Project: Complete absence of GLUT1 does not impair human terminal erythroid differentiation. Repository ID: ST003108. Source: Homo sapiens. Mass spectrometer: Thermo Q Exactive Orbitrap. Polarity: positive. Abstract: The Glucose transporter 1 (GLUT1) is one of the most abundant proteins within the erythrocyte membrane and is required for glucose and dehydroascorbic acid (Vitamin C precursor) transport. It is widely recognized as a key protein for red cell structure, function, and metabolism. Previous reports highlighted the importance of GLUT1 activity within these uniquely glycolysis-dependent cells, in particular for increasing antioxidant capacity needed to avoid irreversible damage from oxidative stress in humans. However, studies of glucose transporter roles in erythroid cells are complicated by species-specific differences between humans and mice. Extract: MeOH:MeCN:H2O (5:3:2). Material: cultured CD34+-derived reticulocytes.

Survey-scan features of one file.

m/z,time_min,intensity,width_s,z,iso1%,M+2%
233.076,1.82,4.0e4,2,-,-,-
445.119,1.82,2.4e4,10,-,-,-
161.969,1.82,2.4e4,3,-,-,-
281.136,1.82,2.4e4,2,-,-,-
255.158,1.82,1.8e4,6,-,-,-
216.159,1.82,1.9e5,2,-,-,-
116.972,1.82,1.3e5,9,-,-,-
170.154,1.82,1.1e5,2,-,-,-
269.135,1.82,9.6e4,2,-,-,-
222.076,1.82,8.1e4,2,-,-,-
135.117,1.82,7.8e4,4,-,-,-
229.143,1.82,7.0e4,2,-,-,-
223.094,1.82,4.2e4,4,-,-,-
181.122,1.82,4.0e4,11,-,-,-
152.995,1.82,4.0e4,11,-,-,-
88.005,1.82,3.6e4,6,-,-,-
155.993,1.82,2.8e4,8,-,-,-
93.070,1.82,2.8e4,9,-,-,-
133.927,1.82,2.6e4,6,-,-,-
137.987,1.82,2.2e4,3,-,-,-
339.141,1.83,5.7e4,2,-,-,-
90.009,1.83,5.6e4,4,-,-,-
291.195,1.83,5.2e4,4,-,-,-
130.522,1.83,4.9e4,10,-,-,-
138.055,1.83,3.4e4,6,-,-,-
153.055,1.83,3.3e4,5,-,-,-
100.957,1.83,3.3e4,6,-,-,-
299.147,1.83,2.7e4,2,-,-,-
79.997,1.83,2.4e4,5,-,-,-
133.975,1.83,2.4e4,2,-,-,-
70.992,1.83,1.9e4,5,-,-,-
182.985,1.84,2.4e5,12,-,-,-
496.339,1.84,2.1e5,9,-,-,-
174.957,1.84,2.0e5,7,-,-,-
73.048,1.84,1.9e5,6,-,-,-
109.522,1.84,1.8e5,8,-,-,-
192.050,1.84,1.8e5,2,-,-,-
172.956,1.84,1.7e5,10,-,-,-
143.959,1.84,1.4e5,7,-,-,-
225.043,1.84,1.3e5,2,-,-,-
